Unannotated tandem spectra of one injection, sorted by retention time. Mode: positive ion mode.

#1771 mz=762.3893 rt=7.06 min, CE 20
475.171, 999
137.046, 387
477.188, 296
476.173, 233
299.140, 188
762.393, 165
760.297, 131
414.301, 112
184.073, 97
760.585, 90

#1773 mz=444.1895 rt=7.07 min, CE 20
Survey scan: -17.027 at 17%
147.077, 999
299.141, 951
435.192, 736
444.195, 498
435.690, 426
301.116, 379
395.187, 326

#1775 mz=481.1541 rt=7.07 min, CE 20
137.046, 999
162.113, 147
104.107, 84
412.286, 79
466.321, 79

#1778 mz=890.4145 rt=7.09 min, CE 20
603.266, 999
591.267, 578
890.401, 413
604.269, 359
887.381, 276
888.383, 222
592.271, 191
605.275, 110
299.136, 83
573.257, 76

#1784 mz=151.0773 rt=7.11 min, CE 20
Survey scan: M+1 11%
137.046, 999

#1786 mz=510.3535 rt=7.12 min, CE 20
414.301, 999
415.306, 390
432.312, 380
104.107, 281
450.321, 274
510.347, 197

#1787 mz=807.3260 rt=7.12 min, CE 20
345.145, 999
475.168, 667

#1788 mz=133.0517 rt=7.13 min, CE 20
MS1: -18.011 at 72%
73.065, 999

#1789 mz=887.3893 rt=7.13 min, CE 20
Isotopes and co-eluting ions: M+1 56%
603.268, 999
591.269, 654
887.384, 497
604.270, 358
592.269, 182
605.270, 68

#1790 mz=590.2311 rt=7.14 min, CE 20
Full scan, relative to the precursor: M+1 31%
475.172, 999
476.177, 249
414.298, 100
477.182, 70
137.047, 58
461.197, 43

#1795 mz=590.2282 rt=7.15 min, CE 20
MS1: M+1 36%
475.171, 999
476.177, 260
414.300, 111
477.179, 59

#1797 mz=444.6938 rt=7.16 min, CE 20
147.077, 999
301.117, 386
299.140, 312
435.189, 227
130.051, 190
435.693, 150
84.080, 122

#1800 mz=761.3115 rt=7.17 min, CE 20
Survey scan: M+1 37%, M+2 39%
475.172, 999
761.304, 749
476.175, 318
477.186, 311
759.286, 303
299.139, 203
184.075, 181
759.576, 117
758.572, 111
137.047, 79

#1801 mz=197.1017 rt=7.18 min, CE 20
137.047, 999
119.036, 53
138.049, 52
121.028, 47
110.037, 40

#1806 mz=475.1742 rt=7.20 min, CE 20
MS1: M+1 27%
475.173, 999
299.139, 134
457.160, 113
283.109, 104
459.145, 82
255.114, 68
241.132, 59

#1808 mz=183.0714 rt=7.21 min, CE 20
114.056, 999

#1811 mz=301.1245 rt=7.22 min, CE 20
299.139, 999
127.040, 833
255.113, 560
151.088, 513

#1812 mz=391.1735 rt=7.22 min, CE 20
201.047, 999
203.044, 350
389.163, 186
202.051, 180
166.078, 56
204.047, 51
187.108, 27
165.070, 25

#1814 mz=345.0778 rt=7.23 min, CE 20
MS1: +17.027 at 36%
151.039, 999
169.050, 769
113.023, 411

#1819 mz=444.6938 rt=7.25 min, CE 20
147.077, 999
435.192, 463
301.118, 407
299.139, 347
435.690, 294
130.051, 247
84.080, 245
395.187, 155

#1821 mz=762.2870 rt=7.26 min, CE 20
475.173, 999
477.186, 348
476.174, 244
299.140, 232
760.298, 145
760.588, 103
184.074, 84
759.293, 81
478.187, 71
759.574, 70

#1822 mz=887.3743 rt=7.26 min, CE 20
603.270, 999
591.268, 513
887.384, 504
604.273, 310
592.270, 223
573.259, 79
299.142, 76
593.277, 62

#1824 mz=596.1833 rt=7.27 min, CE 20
475.174, 999
476.176, 229

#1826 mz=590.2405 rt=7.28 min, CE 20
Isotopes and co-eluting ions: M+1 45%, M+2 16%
475.173, 999
476.179, 250
414.299, 56
477.179, 53

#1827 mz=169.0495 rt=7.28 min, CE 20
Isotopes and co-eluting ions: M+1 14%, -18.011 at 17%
65.038, 999

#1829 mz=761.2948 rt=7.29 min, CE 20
475.173, 999
761.304, 968
477.186, 275
759.287, 254
476.176, 238
184.074, 181
299.139, 175
758.573, 106
759.572, 93
478.193, 48

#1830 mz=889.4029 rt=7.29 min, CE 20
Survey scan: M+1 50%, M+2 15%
889.399, 999
603.268, 984
887.382, 605
591.268, 580
604.270, 415
592.270, 199
299.139, 77
573.255, 75
605.276, 67

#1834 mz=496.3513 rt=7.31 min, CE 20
184.074, 999
104.107, 903
494.322, 147
494.193, 116
478.331, 87
459.140, 66
460.130, 64
185.078, 63
477.153, 60
105.111, 50

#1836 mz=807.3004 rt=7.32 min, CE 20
807.303, 999
345.144, 883
475.170, 439

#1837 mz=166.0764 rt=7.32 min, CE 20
120.083, 999

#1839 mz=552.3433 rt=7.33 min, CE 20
412.287, 999

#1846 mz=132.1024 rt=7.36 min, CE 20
86.096, 999
132.103, 235

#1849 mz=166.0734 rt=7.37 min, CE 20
120.082, 999

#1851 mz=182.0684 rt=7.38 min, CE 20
182.068, 999
167.045, 319

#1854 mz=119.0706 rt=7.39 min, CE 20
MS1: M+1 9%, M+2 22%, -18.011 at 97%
83.050, 999

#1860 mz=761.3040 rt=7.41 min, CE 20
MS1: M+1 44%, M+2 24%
761.304, 999
475.172, 514
477.186, 170
184.074, 144
759.294, 140
476.173, 135
758.572, 106
299.139, 103
759.573, 88
585.272, 29

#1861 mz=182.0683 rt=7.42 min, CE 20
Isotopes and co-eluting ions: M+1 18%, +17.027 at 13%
182.068, 999
167.044, 399

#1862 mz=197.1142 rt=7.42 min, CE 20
101.060, 999
83.049, 593
119.071, 593
137.082, 342
73.065, 95

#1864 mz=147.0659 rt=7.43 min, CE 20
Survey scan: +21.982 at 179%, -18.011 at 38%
84.044, 999
86.060, 645
69.033, 592

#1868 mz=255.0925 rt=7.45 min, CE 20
125.017, 999
255.092, 655
152.029, 553
67.041, 460
211.100, 433

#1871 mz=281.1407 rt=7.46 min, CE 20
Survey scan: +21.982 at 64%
130.050, 999
73.028, 919

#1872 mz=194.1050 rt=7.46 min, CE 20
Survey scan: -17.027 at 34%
101.059, 999
83.049, 949
119.071, 641
194.105, 624
137.081, 595
124.051, 335

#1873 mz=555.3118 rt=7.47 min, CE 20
555.311, 999
553.303, 259
553.334, 211

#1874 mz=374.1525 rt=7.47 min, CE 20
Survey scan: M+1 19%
374.151, 999
356.142, 455
359.123, 278
103.040, 255

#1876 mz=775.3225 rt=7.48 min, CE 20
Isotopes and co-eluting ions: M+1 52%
775.315, 999
475.173, 200
299.139, 155

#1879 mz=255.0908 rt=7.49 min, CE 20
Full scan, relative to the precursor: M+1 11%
255.091, 999
125.017, 998
152.028, 791
67.042, 445
211.102, 417

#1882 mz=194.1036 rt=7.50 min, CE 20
194.103, 999
101.060, 932
119.071, 760
83.049, 565
124.051, 556

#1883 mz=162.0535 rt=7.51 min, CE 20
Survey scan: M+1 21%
147.066, 999

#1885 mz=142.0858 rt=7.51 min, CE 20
142.087, 999
96.080, 715

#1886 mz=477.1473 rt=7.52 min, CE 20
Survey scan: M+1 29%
475.174, 999
477.152, 281
255.113, 233
283.107, 185
299.141, 177
301.118, 162
459.144, 128
457.160, 126

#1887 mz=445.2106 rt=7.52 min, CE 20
435.192, 999
435.694, 781
84.081, 628
299.139, 430
301.117, 371
395.186, 369

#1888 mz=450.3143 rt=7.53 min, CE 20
414.301, 999
415.302, 298
432.309, 241
337.276, 155

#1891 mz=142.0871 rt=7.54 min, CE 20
142.087, 999
96.081, 348

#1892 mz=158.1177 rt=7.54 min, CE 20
158.118, 999

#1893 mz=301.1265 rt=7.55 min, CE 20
255.113, 999
299.140, 760
256.116, 279

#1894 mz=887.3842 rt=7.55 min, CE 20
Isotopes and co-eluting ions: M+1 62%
887.384, 999
603.267, 909
591.267, 542
604.271, 371
592.270, 171

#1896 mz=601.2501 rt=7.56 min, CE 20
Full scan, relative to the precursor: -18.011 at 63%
599.250, 999

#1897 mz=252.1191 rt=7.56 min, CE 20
125.018, 999
152.029, 729
211.102, 562
148.077, 394
67.041, 390

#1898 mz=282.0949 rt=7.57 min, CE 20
73.028, 999
101.061, 971
81.034, 765
130.050, 745
208.098, 720
162.094, 672
84.044, 592
162.022, 588

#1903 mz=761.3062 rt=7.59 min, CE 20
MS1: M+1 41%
761.306, 999
475.173, 214
184.074, 101
759.289, 74
758.572, 73
477.188, 70
759.578, 63
476.174, 61
299.138, 35
744.282, 25

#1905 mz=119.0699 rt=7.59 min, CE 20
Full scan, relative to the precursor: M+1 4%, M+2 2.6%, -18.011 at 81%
72.081, 999

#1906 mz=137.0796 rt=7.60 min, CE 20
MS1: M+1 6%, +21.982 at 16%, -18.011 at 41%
83.049, 999
121.040, 341

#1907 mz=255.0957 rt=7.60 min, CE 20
125.017, 999
152.028, 678
211.101, 375
67.042, 332

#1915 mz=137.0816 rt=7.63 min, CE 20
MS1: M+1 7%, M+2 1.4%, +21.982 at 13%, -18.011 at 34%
83.049, 999
110.036, 480

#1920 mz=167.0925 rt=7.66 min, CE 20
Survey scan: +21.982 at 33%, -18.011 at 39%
120.081, 999

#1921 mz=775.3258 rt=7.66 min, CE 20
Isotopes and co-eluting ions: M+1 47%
775.318, 999
475.173, 136
299.139, 106

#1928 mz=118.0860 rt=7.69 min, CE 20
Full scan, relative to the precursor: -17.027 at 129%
118.087, 999
72.080, 318

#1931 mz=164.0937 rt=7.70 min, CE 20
120.083, 999
83.050, 967

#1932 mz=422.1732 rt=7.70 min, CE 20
299.141, 999
300.144, 207
301.155, 207
422.179, 190

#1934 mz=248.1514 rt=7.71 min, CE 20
246.207, 999
146.061, 369
188.072, 308

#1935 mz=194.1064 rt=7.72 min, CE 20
194.105, 999
124.052, 291
149.047, 288

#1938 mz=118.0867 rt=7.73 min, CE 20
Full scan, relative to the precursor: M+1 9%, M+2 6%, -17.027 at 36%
118.087, 999

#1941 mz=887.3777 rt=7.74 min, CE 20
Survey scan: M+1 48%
887.381, 999
603.268, 694
591.269, 394
604.269, 220
592.273, 157

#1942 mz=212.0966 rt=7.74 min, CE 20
212.095, 999

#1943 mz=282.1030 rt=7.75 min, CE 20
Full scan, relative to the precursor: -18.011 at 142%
73.028, 999
81.033, 954
130.051, 954
282.100, 720
101.060, 695
162.022, 541
83.049, 459
222.079, 401
205.054, 379
88.039, 318

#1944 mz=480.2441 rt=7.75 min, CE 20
359.221, 999
480.243, 301
360.227, 293
478.199, 267

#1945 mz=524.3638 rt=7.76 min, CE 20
522.356, 999
104.107, 753
184.074, 685
185.075, 63
229.121, 46
504.343, 46
521.346, 45

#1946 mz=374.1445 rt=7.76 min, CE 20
356.141, 999

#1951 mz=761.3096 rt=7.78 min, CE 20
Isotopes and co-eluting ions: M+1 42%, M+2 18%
761.304, 999
475.173, 233
184.075, 88
758.572, 86
759.291, 80
477.187, 67
759.573, 57
476.175, 56
299.138, 53
744.283, 22

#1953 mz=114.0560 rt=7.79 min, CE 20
114.067, 999

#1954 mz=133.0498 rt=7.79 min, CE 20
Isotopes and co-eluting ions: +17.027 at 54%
86.096, 999
73.065, 484

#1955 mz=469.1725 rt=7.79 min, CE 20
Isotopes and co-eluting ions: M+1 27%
414.302, 999
169.062, 881
432.308, 367
450.321, 270
415.304, 262
469.170, 260
433.314, 224

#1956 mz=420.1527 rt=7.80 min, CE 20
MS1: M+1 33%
299.139, 999
300.142, 208

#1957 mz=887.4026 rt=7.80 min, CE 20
603.268, 999
591.268, 488
604.271, 325
592.269, 188

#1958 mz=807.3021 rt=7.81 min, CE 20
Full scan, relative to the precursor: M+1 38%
345.144, 999
807.309, 889

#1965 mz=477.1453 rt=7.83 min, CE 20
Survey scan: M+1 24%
359.221, 999
475.171, 951
459.141, 682
255.112, 553
301.117, 376

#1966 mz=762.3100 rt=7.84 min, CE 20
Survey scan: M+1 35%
762.308, 999
475.172, 590
477.186, 212
476.176, 180
299.139, 121
760.579, 118
760.292, 117
184.073, 111
759.576, 83
759.292, 65

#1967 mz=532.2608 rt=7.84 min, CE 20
144.103, 999

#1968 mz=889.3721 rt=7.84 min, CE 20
887.385, 999
603.268, 817
591.266, 394
604.271, 258
592.273, 140
299.137, 88

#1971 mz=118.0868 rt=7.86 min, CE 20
118.087, 999

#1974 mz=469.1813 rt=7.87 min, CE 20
169.062, 999
414.300, 890
432.313, 501
415.302, 364

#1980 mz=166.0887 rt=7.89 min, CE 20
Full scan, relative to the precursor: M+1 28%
120.081, 999

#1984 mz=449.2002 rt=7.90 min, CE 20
414.299, 999
147.114, 478
432.315, 288
429.213, 270
415.308, 254
283.107, 200
339.266, 200

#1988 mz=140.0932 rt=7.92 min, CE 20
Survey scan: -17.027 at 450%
84.081, 999
87.044, 483
69.033, 340
102.055, 205

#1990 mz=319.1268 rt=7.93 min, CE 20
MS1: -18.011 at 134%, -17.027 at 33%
301.118, 999
283.105, 826

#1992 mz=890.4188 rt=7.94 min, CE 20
603.268, 999
887.384, 773
888.385, 591
591.269, 568
604.274, 293
592.273, 187
605.275, 112
573.254, 104
299.140, 90

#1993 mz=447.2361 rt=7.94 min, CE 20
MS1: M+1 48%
147.115, 999
414.302, 981
130.086, 521
283.107, 504
429.210, 461
299.140, 347
432.315, 333
84.081, 332

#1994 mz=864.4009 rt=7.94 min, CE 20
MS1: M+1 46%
864.411, 999
578.180, 454

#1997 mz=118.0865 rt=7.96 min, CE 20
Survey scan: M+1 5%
118.087, 999

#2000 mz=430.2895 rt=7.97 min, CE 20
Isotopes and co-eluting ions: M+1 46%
144.103, 999
287.197, 759
288.199, 145
145.106, 56

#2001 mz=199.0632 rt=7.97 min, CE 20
144.103, 999
99.044, 44

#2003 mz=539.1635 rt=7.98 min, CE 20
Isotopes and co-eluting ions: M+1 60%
299.140, 999
300.143, 275
241.032, 232
301.119, 228

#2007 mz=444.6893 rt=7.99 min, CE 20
435.193, 999
435.693, 503
84.081, 318
429.216, 288
299.138, 254
395.187, 249
144.101, 240

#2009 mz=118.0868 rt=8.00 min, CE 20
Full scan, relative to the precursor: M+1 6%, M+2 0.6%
118.087, 999

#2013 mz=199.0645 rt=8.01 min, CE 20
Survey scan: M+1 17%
144.103, 999
69.033, 94
99.044, 90

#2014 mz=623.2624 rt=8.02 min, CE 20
477.150, 999
147.115, 516

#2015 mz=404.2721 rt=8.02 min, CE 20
144.102, 999
261.180, 371
287.197, 343
118.087, 160
288.200, 57
145.105, 54
262.184, 54

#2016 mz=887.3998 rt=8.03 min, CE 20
603.267, 999
591.267, 659
604.267, 393
592.270, 208

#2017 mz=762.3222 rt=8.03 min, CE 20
475.173, 999
477.189, 368
476.177, 261
299.138, 184
760.584, 174
760.289, 172
184.074, 144
478.190, 108
759.570, 101
759.290, 86

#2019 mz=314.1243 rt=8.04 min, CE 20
138.092, 999

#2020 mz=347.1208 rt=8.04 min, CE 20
137.061, 999
347.123, 240

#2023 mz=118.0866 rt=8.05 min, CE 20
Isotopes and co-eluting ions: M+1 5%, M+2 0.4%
118.087, 999

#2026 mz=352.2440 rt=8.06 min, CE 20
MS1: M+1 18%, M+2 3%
118.087, 999
235.165, 349
119.090, 56
236.169, 45

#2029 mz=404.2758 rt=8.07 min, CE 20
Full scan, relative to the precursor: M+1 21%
144.102, 999
261.181, 350
287.196, 295
118.087, 105

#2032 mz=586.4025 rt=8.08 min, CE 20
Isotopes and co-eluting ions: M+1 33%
235.165, 999
352.245, 526
469.324, 198
236.169, 105
118.087, 93
353.247, 85
470.326, 43

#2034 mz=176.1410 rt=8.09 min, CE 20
118.087, 999

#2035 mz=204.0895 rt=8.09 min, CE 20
84.044, 999

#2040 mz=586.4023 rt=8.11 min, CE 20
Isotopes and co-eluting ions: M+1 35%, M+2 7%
235.165, 999
352.245, 544
469.324, 252
118.087, 112
236.169, 112
353.247, 88
470.327, 50

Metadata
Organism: Homo sapiens
MS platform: Bruker Impact II QqTOF
Clinical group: decompensated NAFLD-related cirrhosis
Material: serum
Method: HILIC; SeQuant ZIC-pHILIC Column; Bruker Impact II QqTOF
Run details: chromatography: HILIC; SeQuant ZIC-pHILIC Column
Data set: Cirrhosis-related metabolomics study
